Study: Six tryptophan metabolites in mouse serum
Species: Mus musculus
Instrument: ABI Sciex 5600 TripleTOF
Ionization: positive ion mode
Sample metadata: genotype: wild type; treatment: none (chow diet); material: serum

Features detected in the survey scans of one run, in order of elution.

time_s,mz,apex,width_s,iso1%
653,253.1405,1.5e3,16,-
655,277.1883,2.3e3,8,-
655,289.1403,1.6e3,10,-
661,373.2732,1.1e4,8,-
661,355.2624,4.5e3,8,-
661,516.2960,1.9e3,13,25
661,391.2833,1.8e3,10,31
661,498.2872,1.7e3,13,25
671,375.2008,1.9e3,10,-
673,239.1249,2.0e3,10,-
673,373.2720,1.6e3,8,-
673,923.4595,1.5e3,8,-
686,391.2822,1.1e4,8,30
686,373.2718,7.9e3,8,28
686,431.2746,6.0e3,8,-
686,355.2608,2.8e3,16,-
689,397.1818,6.3e3,10,-
692,375.2001,1.8e3,8,-
692,339.1764,1.5e3,8,-
697,250.1771,9.9e3,10,13
697,228.1952,8.3e3,10,14
702,311.1822,1.8e4,10,16
702,411.1970,9.2e3,10,21
702,271.1897,5.1e3,10,14
702,389.2161,4.0e3,8,-
715,311.1818,3.6e3,13,-
715,271.1890,1.6e3,13,-
718,411.1971,1.1e5,8,21
718,389.2156,3.5e4,10,-
718,257.1734,7.4e3,8,-
725,512.3336,2.5e3,10,30
725,534.3127,1.5e3,10,-
733,353.1921,9.2e3,8,-
733,309.1296,4.2e3,10,8
733,331.2104,3.2e3,8,-
736,397.1819,4.0e3,8,19
738,425.2125,1.7e5,10,17
738,403.2310,8.7e4,10,-
738,404.2353,4.1e4,10,-
738,385.2207,1.7e4,8,-
738,373.2725,1.4e4,8,28
738,355.2619,9.5e3,8,-
738,420.2578,7.4e3,10,22
738,257.1740,4.3e3,10,-
738,448.2887,3.5e3,10,-
738,441.2016,3.4e3,8,-
738,391.2830,1.9e3,8,32
746,325.1966,2.1e4,10,17
746,285.2043,8.3e3,13,13
746,303.2152,5.1e3,16,-
749,536.3320,1.7e3,16,-
754,241.1790,1.6e3,13,-
754,277.1783,1.4e3,13,-
756,417.2458,3.9e4,8,24
762,367.2073,8.1e3,10,24
764,584.3308,1.1e4,10,37
764,370.2934,7.2e3,10,-
764,606.3122,3.6e3,10,-
764,524.2737,3.2e3,10,-
767,401.2145,3.2e4,10,-
767,560.3300,1.4e4,10,31
767,419.2432,3.1e3,8,20
767,582.3123,2.8e3,13,-
767,447.2750,2.7e3,10,-
769,241.1395,1.7e3,8,-
769,447.3071,1.5e3,18,-
772,378.2388,1.2e4,8,20
772,439.2283,2.2e3,13,-
774,431.2624,2.0e4,10,-
774,413.2513,6.5e3,13,-
774,339.2126,5.0e3,16,-
774,370.3527,2.9e3,78,-
774,299.2203,2.2e3,16,-
774,448.2889,2.0e3,10,-
777,562.3451,2.0e3,13,-
777,307.2621,1.5e3,23,-
780,295.1893,2.1e3,13,-
782,437.1914,4.2e4,8,30
782,369.3496,1.1e4,75,-
785,415.2099,5.3e4,8,25
785,460.2672,2.2e4,8,-
785,337.2327,2.3e3,10,-
787,195.1007,2.4e3,13,-
790,445.2774,5.1e4,8,-
790,828.5452,2.2e4,57,52
790,267.1955,1.4e3,10,-
795,492.3048,2.9e3,13,-
795,431.7451,2.3e3,44,55
798,781.0491,1.6e3,31,-
798,422.7596,1.6e3,60,-
800,790.5453,1.7e3,21,-
803,381.2565,1.5e4,16,-
803,357.2765,1.3e4,16,-
803,757.5560,2.1e3,26,-
806,807.5674,1.3e5,47,-
806,468.3057,4.7e4,8,26
808,542.3207,4.5e5,8,30
808,564.3022,4.2e4,13,-
808,500.2737,3.9e4,10,31
808,476.2729,7.4e3,18,-
808,678.4032,3.2e3,21,-
808,731.5338,2.0e3,16,-
808,803.9970,1.7e3,31,-
808,862.6670,1.6e3,21,-
808,797.5154,1.6e3,28,51
811,566.3196,7.5e3,16,-
811,432.7462,1.9e3,52,82
811,835.5907,1.8e3,23,-
811,480.3025,1.6e3,23,-
811,669.4121,1.5e3,18,-
813,518.3208,1.0e5,13,28
813,540.3018,1.1e4,13,-
813,792.5475,3.2e3,41,79
813,810.5295,2.4e3,16,82
813,770.5635,2.1e3,16,-
813,787.6614,1.9e3,23,-
813,786.5278,1.6e3,41,87
813,407.3431,1.4e3,34,-
816,512.3311,2.0e4,10,-
816,804.5457,6.7e3,57,-
816,730.5324,2.9e3,41,-
816,814.6279,2.9e3,39,-
816,841.3349,2.3e3,34,-
816,786.5177,2.1e3,21,65
816,337.1648,1.9e3,39,-
816,726.4127,1.4e3,13,-
819,806.5645,2.4e5,49,-
819,494.3207,2.2e5,8,27
819,808.5722,4.3e4,47,25
819,780.5461,3.4e4,60,48
819,516.3021,2.2e4,8,34
819,784.5702,8.5e3,36,-
819,890.7573,2.9e3,34,-
819,791.5626,2.6e3,39,-
819,861.6629,2.6e3,18,-
819,764.5249,2.2e3,16,-
819,814.7974,2.2e3,36,-
819,816.6325,1.6e3,16,-
821,832.5785,2.7e4,47,53
821,756.5478,4.5e3,41,-
821,767.5572,2.8e3,31,-
821,408.2476,1.9e3,10,-
821,812.5356,1.8e3,21,-
824,522.3487,8.1e3,13,-
824,855.5618,3.4e3,23,35
824,874.5759,1.7e3,31,-
824,731.5398,1.6e3,16,-
826,854.5623,3.5e3,88,-
826,815.6278,2.5e3,21,-
826,279.6438,2.4e3,16,-
826,524.2757,1.8e3,39,-
829,568.3358,1.3e6,8,40
829,526.2894,2.5e5,10,29
829,548.2718,6.6e3,16,38
829,429.3710,3.3e3,44,-
829,692.4072,1.9e3,16,-
831,502.2902,7.8e4,8,29
831,566.3181,1.8e4,16,34
831,729.5845,3.5e3,44,-
831,769.5512,3.4e3,18,-
831,861.6566,2.6e3,23,-
831,691.9189,2.2e3,10,-
831,678.4624,2.1e3,21,-
831,650.4044,1.5e3,16,-
834,544.3368,6.9e5,8,-
834,545.3408,5.5e5,8,7
834,478.2910,6.4e4,8,25
834,588.3704,7.8e3,16,-
834,288.6309,4.8e3,18,-
834,758.6349,2.1e3,23,-
837,520.3366,2.0e6,8,34
837,542.3184,7.0e4,10,24
837,526.9557,1.3e4,10,-
837,548.2962,1.3e4,18,-
837,518.6850,9.7e3,16,-
837,502.3263,3.6e3,18,-
837,589.4344,3.3e3,16,-
837,289.6306,2.2e3,16,-
839,790.6162,2.9e3,54,-
839,730.5880,2.0e3,65,-
839,805.0449,1.9e3,36,-
842,528.3053,8.3e3,16,-
842,829.5490,6.2e3,23,-
842,810.5843,4.6e3,75,-
842,407.7460,4.2e3,28,-
842,815.6856,2.5e3,21,-
842,636.3791,2.5e3,8,-
842,582.8885,2.2e3,16,30
844,570.3520,9.0e4,10,35
844,508.3368,2.6e4,8,-
844,547.3547,1.9e4,8,-
844,784.5702,1.3e4,23,-
844,730.5315,2.2e3,26,32
844,693.4199,2.1e3,10,-
844,408.7449,2.1e3,21,-
844,580.3544,1.6e3,16,-
844,385.3389,1.5e3,18,-
844,585.3640,1.4e3,16,-
847,496.3363,9.2e5,8,-
847,518.3180,5.9e4,8,26
847,498.3413,4.9e4,8,-
847,841.3310,4.0e3,31,-
847,479.3299,2.4e3,18,-
847,804.0070,1.9e3,16,-
847,679.4175,1.8e3,18,-
850,655.4119,4.5e3,13,-
850,764.5158,3.9e3,39,-
850,517.3515,3.6e3,10,-
850,649.4348,3.1e3,18,-
850,820.5804,2.5e3,23,-
850,607.3801,2.3e3,13,-
850,792.5699,2.1e3,10,-
850,384.2505,1.4e3,23,-
852,790.5575,5.2e3,13,-
852,781.0476,2.1e3,16,-
852,480.3399,1.9e3,16,-
852,636.4002,1.8e3,26,-
855,546.3516,4.5e5,8,33
855,303.2296,7.9e4,10,-
855,780.5466,4.5e4,23,-
855,568.3330,4.4e4,8,32
855,504.3047,1.2e4,13,28
855,756.5492,4.6e3,47,67
855,680.4169,3.4e3,16,50
855,787.6672,2.6e3,16,-
855,343.7855,1.6e3,21,-
857,769.5587,3.3e3,26,-
857,676.4218,2.6e3,18,-
857,835.5972,1.5e3,21,-
860,454.2901,3.4e4,8,28
860,862.6642,1.7e3,34,-
863,496.3359,2.4e6,10,30
863,991.6656,1.7e6,8,-
863,518.3182,6.7e4,10,28
863,494.7627,1.4e4,10,-
863,562.8307,1.1e4,10,-
863,478.3263,9.4e3,10,-
863,502.8043,8.2e3,8,-
863,772.9590,6.4e3,13,-
863,276.6325,4.0e3,21,-
865,679.9186,2.6e3,13,-
868,733.5489,4.6e3,13,38
868,397.2114,3.4e3,18,-
868,778.5473,2.9e3,41,-
868,811.5903,2.3e3,21,-
868,354.1929,1.6e3,16,-
870,761.5732,2.0e4,16,-
870,395.2178,3.9e3,13,-
873,546.3507,1.0e4,8,37
873,756.1553,5.1e3,44,-
873,790.5529,3.8e3,18,-
873,765.5264,2.7e3,16,-
873,777.5260,2.0e3,26,-
873,770.5523,1.9e3,16,-
875,861.6625,3.5e3,18,-
878,522.3525,1.4e6,10,29
878,544.3343,6.5e4,10,33
878,480.3061,3.0e4,10,-
878,540.3638,9.1e3,13,-
878,289.6400,7.9e3,10,-
878,520.6964,6.2e3,8,-
878,590.5157,4.9e3,8,-
878,668.4115,3.3e3,18,-
878,290.6383,3.0e3,10,26
878,669.4202,2.8e3,13,98
881,757.5491,3.6e3,34,-
881,665.4268,2.9e3,23,-
883,760.5707,1.0e5,91,-
883,482.3572,4.9e4,8,-
883,572.3674,6.1e3,8,-
883,504.3385,5.2e3,13,53
883,792.5562,4.5e3,10,-
883,407.7461,4.2e3,39,-
883,758.1562,2.4e3,18,-
883,878.5334,2.4e3,41,-
883,733.5582,2.3e3,16,-
883,900.5136,1.5e3,16,-
883,814.7975,1.5e3,23,-
883,390.7688,1.4e3,16,-
886,478.3258,6.5e3,31,-
886,408.7463,2.3e3,47,-
886,337.1653,2.2e3,49,-
886,643.4136,1.5e3,16,-
886,391.2772,1.5e3,23,-
888,787.5265,3.7e3,34,100
888,621.3951,1.8e3,18,-
888,782.3388,1.7e3,31,-
888,518.3181,1.6e3,16,-
891,343.2836,1.3e4,39,42
891,778.0352,2.1e3,10,-
891,716.4527,2.0e3,16,-
891,419.7443,1.5e3,23,76
894,830.5533,4.7e3,21,-
894,768.5709,3.7e3,28,-
894,785.5763,3.6e3,34,66
894,734.5554,3.2e3,16,-
894,865.5297,2.9e3,28,-
894,812.6208,2.2e3,28,-
894,838.6191,1.7e3,23,-
896,759.5681,7.1e5,67,-
896,703.5694,5.9e4,57,40
896,725.5551,5.0e3,18,49
896,786.5226,4.1e3,23,75
896,788.5241,3.0e3,10,-
896,799.5254,2.8e3,21,-
896,790.5663,1.8e3,31,-
896,400.7626,1.8e3,28,43
896,866.5711,1.7e3,21,-
896,782.0422,1.6e3,13,-
899,548.3673,5.7e4,13,-
899,769.5554,2.7e3,31,-
899,811.5310,2.3e3,16,-
899,787.6657,2.1e3,57,-
899,506.3585,2.0e3,16,-
899,816.5665,1.9e3,21,-
899,819.5770,1.5e3,23,-
901,792.5871,1.5e3,23,-
904,510.3523,1.2e5,8,31
904,508.3727,2.8e4,8,30
904,532.3340,1.3e4,10,-
904,408.2487,2.2e3,28,-
904,757.1481,2.0e3,23,-
904,371.2574,1.5e3,13,-
904,691.9666,1.4e3,16,99
907,781.0462,3.7e3,39,-
907,770.0547,3.3e3,21,71
907,799.5308,2.4e3,23,81
909,787.5168,2.2e3,26,-
909,759.0370,1.5e3,31,-
909,902.5376,1.5e3,23,-
912,398.7592,3.1e3,93,-
912,344.2897,2.1e3,18,-
912,822.5369,1.8e3,13,-
914,765.5255,3.8e3,23,-
914,792.5487,3.3e3,28,70
914,812.5948,1.8e3,44,-
914,835.5901,1.6e3,26,-
914,650.4109,1.4e3,16,-
917,840.2761,7.9e3,21,-
917,732.5493,6.6e3,88,-
917,829.5476,5.5e3,21,-
917,798.5315,2.3e3,16,-
917,818.5673,2.0e3,18,-
920,758.5646,8.1e5,91,-
920,536.3679,8.5e3,10,-
920,830.5611,6.5e3,65,-
920,790.5544,4.9e3,8,-
920,725.5498,4.7e3,31,28
920,762.5771,4.5e3,47,-
920,841.3345,3.8e3,67,-
920,790.6779,3.6e3,36,51
920,734.5586,2.3e3,10,-
920,820.5870,2.2e3,26,-
920,879.5472,1.5e3,16,-
922,780.5468,1.1e5,47,40
922,283.2615,3.3e4,18,26
922,265.2514,1.3e4,23,21
922,766.5496,7.8e3,101,63
922,339.1815,3.5e3,18,-
922,863.4007,3.1e3,18,-
922,770.5612,2.4e3,23,-
922,848.5329,2.2e3,16,-
922,796.5266,2.1e3,26,-
922,854.5622,2.0e3,13,-
922,778.0347,2.0e3,16,-
922,608.3863,1.6e3,16,-
922,810.5125,1.5e3,28,-
922,779.5322,1.5e3,31,-
925,804.5449,2.3e4,44,52
925,809.5809,1.6e4,78,-
925,380.2073,6.2e3,18,40
925,802.5300,6.1e3,31,61
925,814.6253,4.8e3,39,-
925,765.5151,3.3e3,8,-
925,780.0814,3.1e3,21,-
925,825.5768,2.2e3,13,-
925,664.4159,2.1e3,28,-
925,823.5723,1.9e3,23,-
927,778.5234,1.6e3,26,-
927,754.5358,1.6e3,18,-
930,790.5276,2.1e3,18,-
932,524.3675,5.5e5,10,35
932,546.3484,4.3e4,10,22
932,733.5511,4.9e3,47,-
932,669.4231,3.9e3,13,-
932,506.3569,2.3e3,8,-
932,281.6620,2.0e3,8,-
935,757.1531,2.5e3,31,-
935,756.1420,2.2e3,18,-
935,398.8411,1.6e3,34,-
938,866.5842,3.4e3,23,-
938,868.5264,2.3e3,21,-
938,337.1687,2.1e3,18,-
938,811.5240,1.5e3,16,79
940,407.7458,3.2e3,28,-
940,818.5824,2.9e3,31,-
940,765.5251,2.8e3,21,-
940,815.6860,2.7e3,18,-
940,399.2618,2.4e3,78,-
940,798.0195,1.8e3,13,146
